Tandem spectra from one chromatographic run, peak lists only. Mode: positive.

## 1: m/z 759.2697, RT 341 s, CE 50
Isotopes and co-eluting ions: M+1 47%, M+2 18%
1) 100.119	52
2) 162.016	61
3) 218.774	59
4) 299.821	60
5) 395.673	50
6) 445.825	58
7) 483.126	89
8) 497.144	305
9) 498.149	613
10) 557.163	904
11) 616.176	999

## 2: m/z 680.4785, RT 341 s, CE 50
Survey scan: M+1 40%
1) 73.912	770
2) 137.037	862
3) 487.594	928
4) 512.691	999

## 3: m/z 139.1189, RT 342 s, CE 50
1) 47.053	85
2) 74.087	153
3) 92.110	999
4) 139.121	61

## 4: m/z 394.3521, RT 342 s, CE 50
1) 52.166	916
2) 61.486	911
3) 85.021	999
4) 105.162	913
5) 211.198	958

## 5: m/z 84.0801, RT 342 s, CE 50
1) 42.034	999
2) 43.037	279
3) 47.978	211
4) 84.081	992

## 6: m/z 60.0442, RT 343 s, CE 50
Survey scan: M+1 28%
1) 42.034	15
2) 43.018	361
3) 60.044	999

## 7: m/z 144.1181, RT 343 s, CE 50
1) 58.065	999
2) 72.081	65
3) 84.081	704
4) 102.055	126

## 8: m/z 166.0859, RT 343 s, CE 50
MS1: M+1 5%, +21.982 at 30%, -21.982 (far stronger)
1) 93.025	70
2) 120.081	527
3) 149.483	66
4) 166.084	999

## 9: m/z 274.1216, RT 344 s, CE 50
1) 76.418	726
2) 78.256	820
3) 98.466	809
4) 139.033	988
5) 171.058	999

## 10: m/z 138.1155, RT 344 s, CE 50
1) 56.638	279
2) 63.493	264
3) 91.107	999
4) 92.110	470
5) 93.137	273

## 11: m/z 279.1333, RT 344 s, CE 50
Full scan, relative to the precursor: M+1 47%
1) 82.873	958
2) 148.040	999
3) 193.112	964

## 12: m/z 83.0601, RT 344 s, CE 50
1) 42.034	999
2) 83.060	196

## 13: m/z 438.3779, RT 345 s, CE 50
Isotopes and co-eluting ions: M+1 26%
1) 76.076	474
2) 89.060	999
3) 142.126	509
4) 221.057	533

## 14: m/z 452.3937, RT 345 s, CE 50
1) 89.060	999
2) 92.064	853
3) 328.854	914
4) 428.926	912

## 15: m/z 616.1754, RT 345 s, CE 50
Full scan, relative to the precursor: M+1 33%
1) 176.832	48
2) 355.692	49
3) 468.105	65
4) 482.118	52
5) 483.128	126
6) 496.132	54
7) 497.142	451
8) 498.149	761
9) 557.163	840
10) 616.174	999

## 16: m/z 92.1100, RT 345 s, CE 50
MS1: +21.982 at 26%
1) 44.049	320
2) 47.053	679
3) 66.066	290
4) 67.052	255
5) 74.087	665
6) 92.110	999

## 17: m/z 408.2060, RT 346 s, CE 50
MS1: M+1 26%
1) 55.765	940
2) 57.745	874
3) 75.758	999
4) 122.072	913
5) 130.084	878

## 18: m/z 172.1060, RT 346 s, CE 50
1) 44.957	310
2) 58.065	395
3) 67.054	431
4) 95.084	290
5) 109.102	537
6) 126.101	999

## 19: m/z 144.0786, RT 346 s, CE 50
1) 58.065	999
2) 84.081	826
3) 102.055	116

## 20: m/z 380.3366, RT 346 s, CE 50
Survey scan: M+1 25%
1) 74.160	983
2) 89.060	973
3) 128.370	997
4) 244.674	980
5) 320.898	999

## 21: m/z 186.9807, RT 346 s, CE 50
1) 43.444	814
2) 44.238	936
3) 49.166	776
4) 55.963	879
5) 59.501	820
6) 63.896	827
7) 65.715	815
8) 99.293	918
9) 100.467	999
10) 113.207	841
11) 120.826	835

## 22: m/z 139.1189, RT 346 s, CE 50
1) 47.053	93
2) 74.087	130
3) 92.110	999
4) 139.123	334

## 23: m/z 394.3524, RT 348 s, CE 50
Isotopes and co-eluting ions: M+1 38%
1) 64.899	790
2) 71.031	728
3) 82.968	735
4) 87.991	755
5) 108.098	751
6) 113.984	739
7) 114.914	787
8) 127.051	803
9) 145.176	708
10) 173.071	747
11) 180.797	715
12) 181.092	718
13) 202.831	828
14) 220.096	780
15) 230.218	884
16) 235.903	864
17) 238.852	755
18) 285.734	790
19) 294.908	727
20) 333.793	716
21) 334.913	788
22) 394.352	999

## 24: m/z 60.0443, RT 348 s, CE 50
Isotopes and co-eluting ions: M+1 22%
1) 42.034	18
2) 43.018	360
3) 60.044	999

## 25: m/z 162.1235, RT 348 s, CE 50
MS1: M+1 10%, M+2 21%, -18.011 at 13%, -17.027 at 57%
1) 55.335	754
2) 85.510	873
3) 94.325	797
4) 111.452	999
5) 149.220	862

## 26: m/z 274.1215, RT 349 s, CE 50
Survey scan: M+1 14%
1) 79.084	290
2) 131.241	321
3) 139.033	999

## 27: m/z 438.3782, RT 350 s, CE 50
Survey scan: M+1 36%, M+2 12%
1) 52.517	712
2) 56.678	744
3) 57.726	846
4) 61.477	739
5) 63.807	720
6) 66.364	786
7) 70.085	835
8) 92.190	690
9) 94.677	999
10) 135.714	755
11) 195.928	757
12) 372.994	845

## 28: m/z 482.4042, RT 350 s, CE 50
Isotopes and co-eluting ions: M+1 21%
1) 55.769	586
2) 66.782	511
3) 68.650	469
4) 73.798	496
5) 80.569	535
6) 89.060	999
7) 104.149	566
8) 133.087	568
9) 177.704	502
10) 219.286	584
11) 317.800	562

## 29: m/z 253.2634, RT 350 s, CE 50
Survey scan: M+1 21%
1) 58.314	221
2) 85.076	297
3) 253.263	999

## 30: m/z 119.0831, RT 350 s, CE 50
1) 58.065	329
2) 59.068	459
3) 59.073	673
4) 60.076	999

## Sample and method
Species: Homo sapiens (uninfected)
Instrument: Thermo Orbitrap Exploris 240
Run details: dose: 41 µM; time: 8 h; health: uninfected; material: red blood cells; chromatography: HILIC; Atlantis Premier BEH Z-HILIC (100 x 2.1mm, 1.7um)
Dataset: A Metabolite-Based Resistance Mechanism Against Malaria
